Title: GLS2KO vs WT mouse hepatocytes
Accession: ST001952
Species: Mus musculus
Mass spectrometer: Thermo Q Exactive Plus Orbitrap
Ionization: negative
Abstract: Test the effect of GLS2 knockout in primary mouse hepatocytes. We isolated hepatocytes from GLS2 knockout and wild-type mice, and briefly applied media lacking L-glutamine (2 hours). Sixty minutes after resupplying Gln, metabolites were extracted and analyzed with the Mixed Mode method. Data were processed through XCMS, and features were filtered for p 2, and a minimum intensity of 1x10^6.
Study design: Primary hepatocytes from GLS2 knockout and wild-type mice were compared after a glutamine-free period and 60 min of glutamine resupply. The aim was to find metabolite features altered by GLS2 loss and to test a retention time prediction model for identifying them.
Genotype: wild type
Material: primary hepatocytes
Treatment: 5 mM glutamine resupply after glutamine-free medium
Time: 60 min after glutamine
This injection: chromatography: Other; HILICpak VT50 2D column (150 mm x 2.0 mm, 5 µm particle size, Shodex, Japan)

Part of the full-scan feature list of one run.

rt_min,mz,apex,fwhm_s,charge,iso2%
7.97,112.9690,5.6e4,6,-,-
7.97,113.0025,4.5e4,7,-,-
7.97,126.2137,3.8e4,10,-,-
8.00,126.8857,5.3e4,4,-,-
8.00,112.9695,3.9e4,3,-,-
8.00,534.8306,3.7e4,62,-,-
8.01,187.0730,8.7e4,29,-,-
8.03,127.0514,2.5e5,3,-,-
8.03,113.1086,1.7e5,5,-,-
8.03,126.8851,6.2e4,3,-,-
8.07,85.0046,6.1e4,77,-,-
8.08,398.8564,6.1e4,94,-,-
8.10,126.9253,5.3e4,3,-,-
8.11,126.7590,2.2e5,4,-,-
8.14,215.8383,1.8e5,72,-,-
8.14,89.0247,1.2e5,51,1,-
8.14,102.0563,6.2e4,6,-,-
8.14,127.6023,4.6e4,18,-,-
8.14,126.9517,4.1e4,10,-,-
8.16,126.9257,5.6e4,11,-,-
8.16,113.1094,5.5e4,10,-,-
8.17,112.8639,6.6e4,7,-,-
8.19,330.8684,4.6e4,85,-,-
8.23,126.9259,4.3e4,10,-,-
8.25,174.0776,1.8e5,10,-,-
8.25,213.0499,1.8e5,11,-,-
8.25,242.0652,7.7e4,11,-,-
8.28,113.1087,1.6e5,5,-,-
8.28,112.8630,1.4e5,3,-,-
8.28,116.9348,1.2e5,34,-,-
8.28,92.9283,9.8e4,3,-,-
8.28,94.9254,5.8e4,3,-,-
8.29,126.8585,4.5e4,6,-,-
8.29,126.5568,4.0e4,5,3,-
8.34,126.9518,4.8e4,19,-,-
8.35,466.8437,5.1e4,45,-,-
8.37,127.0514,2.6e5,5,-,-
8.37,174.0777,2.5e5,10,-,-
8.37,215.8383,1.7e5,10,-,-
8.37,126.7603,9.1e4,10,-,-
8.40,126.2136,4.4e4,11,-,-
8.40,127.6022,4.2e4,4,-,-
8.43,126.9251,1.0e5,6,-,-
8.43,126.8845,4.7e4,7,-,-
8.43,113.0026,4.1e4,4,-,-
8.44,114.9901,1.3e5,5,-,-
8.45,102.0563,1.2e5,18,1,-
8.45,126.8852,9.1e4,11,-,-
8.47,112.8631,1.6e5,6,-,-
8.47,113.1085,1.4e5,6,-,-
8.48,69.0096,5.5e4,10,-,-
8.50,126.8853,7.2e4,11,-,-
8.53,127.0523,1.3e5,7,-,-
8.53,114.9902,1.2e5,27,-,-
8.53,83.0254,1.2e5,4,-,-
8.53,113.1094,6.2e4,7,-,-
8.53,126.9517,5.0e4,12,-,-
8.54,126.9254,6.4e4,11,-,-
8.56,341.9234,2.0e5,11,-,-
8.56,92.9283,7.2e4,4,-,-
8.56,94.9253,5.6e4,4,-,-
8.56,126.8586,5.0e4,15,-,-
8.59,127.6022,4.2e4,8,-,-
8.59,126.9259,4.1e4,15,-,-
8.62,83.0253,1.3e5,16,-,-
8.63,112.8638,4.9e4,17,-,-
8.66,126.7594,2.0e5,8,-,-
8.69,126.8591,4.9e4,7,-,-
8.72,113.1086,1.3e5,4,-,-
8.72,112.8631,1.2e5,6,-,-
8.73,102.9571,2.6e5,11,-,-
8.73,485.0006,8.2e4,55,-,-
8.75,126.8852,5.2e4,15,-,-
8.75,127.6024,4.7e4,12,-,-
8.75,126.2138,4.7e4,17,-,-
8.79,126.9520,5.0e4,9,-,-
8.81,126.7601,1.3e5,6,-,-
8.81,263.0390,1.1e5,26,-,-
8.85,552.9874,5.7e4,50,-,-
8.88,126.2144,3.8e4,12,-,-
8.88,126.5568,3.7e4,18,-,-
8.90,104.9542,6.2e4,26,-,-
8.90,126.9246,5.6e4,3,-,-
8.91,126.8857,6.9e4,7,-,-
8.91,344.9466,5.2e4,26,-,-
8.92,126.7600,1.5e5,5,-,-
8.92,126.9519,4.9e4,13,-,-
8.92,113.1093,4.0e4,5,-,-
8.97,126.8584,5.2e4,12,-,-
8.98,126.8850,9.8e4,7,-,-
8.98,126.9250,8.3e4,4,-,-
9.03,112.8631,7.5e4,4,-,-
9.04,113.9893,2.5e5,23,-,-
9.04,102.0563,1.8e5,34,1,-
9.04,83.0253,1.7e5,23,-,-
9.04,126.8856,9.1e4,9,-,-
9.04,88.0043,8.3e4,128,-,-
9.04,126.9522,6.1e4,11,-,-
9.06,417.0132,1.3e5,61,-,-
9.09,126.9255,7.8e4,7,-,-
